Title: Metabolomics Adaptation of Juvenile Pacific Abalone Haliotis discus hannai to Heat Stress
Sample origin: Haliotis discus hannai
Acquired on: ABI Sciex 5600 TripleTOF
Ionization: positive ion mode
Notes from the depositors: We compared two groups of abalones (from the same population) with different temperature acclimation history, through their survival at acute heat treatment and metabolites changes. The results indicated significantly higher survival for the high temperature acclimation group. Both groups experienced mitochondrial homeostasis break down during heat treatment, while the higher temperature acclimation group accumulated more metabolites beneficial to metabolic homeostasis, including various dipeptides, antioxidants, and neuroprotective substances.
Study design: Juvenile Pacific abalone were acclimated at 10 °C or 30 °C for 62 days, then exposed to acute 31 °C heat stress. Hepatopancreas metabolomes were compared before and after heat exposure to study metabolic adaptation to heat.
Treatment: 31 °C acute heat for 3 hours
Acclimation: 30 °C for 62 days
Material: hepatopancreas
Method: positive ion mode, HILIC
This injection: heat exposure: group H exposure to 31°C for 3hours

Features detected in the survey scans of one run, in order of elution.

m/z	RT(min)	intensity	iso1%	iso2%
385.242	1.37	1.9e3	-	-
296.134	1.38	5.3e3	-	-
206.089	1.38	4.2e3	-	-
295.150	1.38	1.7e3	-	-
531.236	1.39	4.2e3	49	-
595.324	1.39	2.3e3	49	-
244.102	1.40	6.0e3	-	-
229.117	1.40	3.7e3	-	-
398.198	1.40	3.0e3	-	-
129.072	1.40	1.9e3	-	-
204.067	1.40	1.8e3	-	-
159.075	1.42	1.1e4	10	-
60.044	1.42	3.0e3	-	-
585.224	1.42	2.4e3	-	-
70.028	1.42	2.0e3	-	-
308.126	1.42	1.7e3	-	-
199.068	1.43	4.4e3	-	-
126.065	1.43	1.9e3	-	-
243.169	1.44	5.8e3	-	-
194.102	1.44	4.1e3	-	-
83.059	1.45	2.9e3	-	-
354.334	1.45	1.9e3	-	-
389.238	1.47	2.6e3	-	-
127.031	1.48	1.3e4	-	-
221.988	1.48	8.0e3	-	-
703.266	1.48	5.1e3	-	-
604.252	1.48	3.0e3	-	-
219.136	1.48	3.0e3	-	-
220.080	1.48	2.7e3	-	-
239.014	1.48	2.7e3	-	-
589.206	1.49	1.7e4	51	-
319.225	1.49	8.0e3	-	-
310.138	1.49	7.7e3	-	-
609.268	1.49	6.1e3	-	-
396.182	1.49	5.6e3	30	-
139.085	1.49	4.4e3	-	-
218.091	1.49	4.2e3	-	-
138.021	1.49	2.7e3	-	-
605.241	1.49	2.3e3	-	-
1181.440	1.49	2.2e3	79	-
584.471	1.49	1.8e3	-	-
276.154	1.50	1.5e4	20	-
337.236	1.50	1.3e4	22	-
178.071	1.50	9.5e3	12	-
645.229	1.50	7.5e3	40	-
69.044	1.50	4.5e3	-	-
441.342	1.50	4.2e3	-	-
108.054	1.50	3.2e3	-	-
286.174	1.50	3.2e3	-	-
375.221	1.50	3.0e3	-	-
86.059	1.50	2.5e3	-	-
132.043	1.50	2.1e3	-	-
301.214	1.51	4.8e3	-	-
156.058	1.51	2.8e3	-	-
377.325	1.51	2.7e3	-	-
252.122	1.51	2.5e3	-	-
81.070	1.51	1.9e3	-	-
223.986	1.51	1.8e3	-	-
567.256	1.52	1.2e4	-	-
388.252	1.52	1.2e4	-	-
512.413	1.52	3.8e3	31	-
331.194	1.52	3.8e3	-	-
385.244	1.52	3.0e3	35	-
83.950	1.52	2.6e3	-	-
648.249	1.52	2.5e3	-	-
599.243	1.52	2.2e3	-	-
614.480	1.52	2.1e3	-	-
448.219	1.52	2.0e3	-	-
600.466	1.52	1.9e3	52	-
205.085	1.53	1.7e4	-	-
1069.528	1.53	1.5e4	68	41
606.266	1.53	8.2e3	56	-
1125.481	1.53	6.4e3	82	48
557.249	1.53	6.2e3	35	-
534.626	1.53	5.1e3	-	-
533.624	1.53	5.0e3	-	-
299.198	1.53	3.8e3	-	-
663.288	1.53	3.2e3	-	-
309.226	1.53	2.6e3	-	-
460.274	1.53	1.9e3	-	-
1122.495	1.53	1.8e3	-	-
250.998	1.53	1.8e3	-	-
639.262	1.53	1.7e3	60	53
107.048	1.54	4.9e3	-	-
1123.468	1.54	4.8e3	-	-
129.101	1.54	3.7e3	-	-
334.196	1.54	3.6e3	-	-
624.279	1.54	3.6e3	-	-
539.161	1.54	3.3e3	-	-
1067.511	1.54	3.1e3	47	-
721.274	1.54	3.1e3	38	-
424.362	1.54	3.0e3	-	-
556.439	1.54	2.4e3	-	-
638.258	1.54	2.4e3	-	-
679.282	1.54	2.2e3	-	-
681.228	1.54	2.0e3	-	-
121.100	1.54	2.0e3	-	-
326.375	1.54	1.7e3	-	-
423.054	1.54	1.7e3	-	-
550.254	1.55	1.9e4	-	-
432.278	1.55	1.5e4	19	-
217.106	1.55	1.0e4	-	-
622.262	1.55	8.2e3	39	-
568.261	1.55	6.1e3	36	-
286.176	1.55	4.4e3	-	-
608.281	1.55	4.3e3	-	-
569.273	1.55	3.2e3	-	-
293.152	1.55	3.1e3	-	-
534.616	1.55	2.8e3	-	-
664.290	1.55	2.6e3	-	-
313.272	1.55	2.4e3	-	-
483.406	1.55	2.4e3	-	-
540.157	1.55	1.7e3	-	-
102.126	1.56	1.1e4	-	-
292.131	1.56	8.8e3	-	-
583.251	1.56	7.1e3	46	-
204.104	1.56	6.4e3	-	-
282.278	1.56	4.7e3	32	-
704.270	1.56	3.6e3	-	-
548.263	1.56	3.0e3	-	-
320.229	1.56	2.6e3	-	-
654.527	1.56	2.1e3	-	-
527.432	1.56	2.0e3	-	-
1180.424	1.56	1.7e3	-	-
573.221	1.56	1.7e3	-	-
157.096	1.57	1.3e4	-	-
335.219	1.57	8.1e3	-	-
148.059	1.57	7.1e3	-	-
299.201	1.57	6.5e3	-	-
304.186	1.57	5.8e3	22	-
189.068	1.57	5.5e3	-	-
486.290	1.57	4.7e3	46	-
300.288	1.57	4.5e3	-	-
213.084	1.57	4.2e3	-	-
672.535	1.57	3.7e3	52	-
553.268	1.57	2.5e3	-	-
759.219	1.57	2.4e3	-	-
658.507	1.57	2.3e3	-	-
614.177	1.57	2.3e3	-	-
647.250	1.57	2.2e3	-	-
547.229	1.57	2.0e3	-	-
214.253	1.57	1.8e3	-	-
116.069	1.58	1.4e4	-	-
159.075	1.58	4.7e3	-	-
384.361	1.58	4.2e3	38	-
597.267	1.58	3.7e3	-	-
526.428	1.58	3.4e3	-	-
1123.495	1.58	2.9e3	-	-
496.418	1.58	2.8e3	-	-
287.113	1.58	2.7e3	-	-
318.213	1.58	2.4e3	-	-
394.152	1.58	2.1e3	-	-
354.161	1.58	2.1e3	-	-
538.159	1.59	5.5e3	-	-
529.220	1.59	3.4e3	-	-
525.322	1.59	3.1e3	-	-
375.213	1.59	3.1e3	-	-
131.081	1.59	3.1e3	-	-
247.073	1.59	2.9e3	-	-
142.122	1.59	1.8e3	-	-
224.163	1.59	1.7e3	-	-
570.360	1.60	3.9e3	-	-
242.149	1.60	3.6e3	-	-
122.095	1.60	3.1e3	-	-
602.236	1.60	3.0e3	-	-
108.080	1.60	2.8e3	-	-
314.090	1.60	2.5e3	-	-
387.261	1.60	2.1e3	-	-
97.039	1.60	2.0e3	-	-
344.217	1.60	1.9e3	-	-
180.067	1.61	4.8e3	-	-
1121.484	1.61	3.0e3	70	-
1177.469	1.63	1.0e4	69	30
356.350	1.63	2.8e3	30	-
606.239	1.63	2.0e3	-	-
84.043	1.64	1.2e4	-	-
566.245	1.64	5.0e3	-	-
250.092	1.64	4.0e3	-	-
377.228	1.64	3.3e3	25	-
268.261	1.64	3.0e3	-	-
184.060	1.64	2.5e3	-	-
201.086	1.65	5.6e3	-	-
94.064	1.65	2.2e3	-	-
147.116	1.65	2.1e3	-	-
150.054	1.66	1.6e4	-	-
218.112	1.66	7.6e3	-	-
136.061	1.67	1.9e4	-	-
1175.451	1.67	1.8e4	63	-
127.049	1.67	1.6e4	-	-
300.091	1.67	8.0e3	-	-
295.125	1.67	3.4e3	28	-
293.114	1.67	2.4e3	-	-
604.225	1.67	2.3e3	-	-
169.096	1.67	2.2e3	-	-
275.105	1.67	2.0e3	-	-
82.052	1.67	1.7e3	-	-
120.064	1.69	1.8e4	-	-
254.246	1.69	1.7e4	18	-
317.181	1.69	1.4e4	-	-
168.064	1.69	1.1e4	-	-
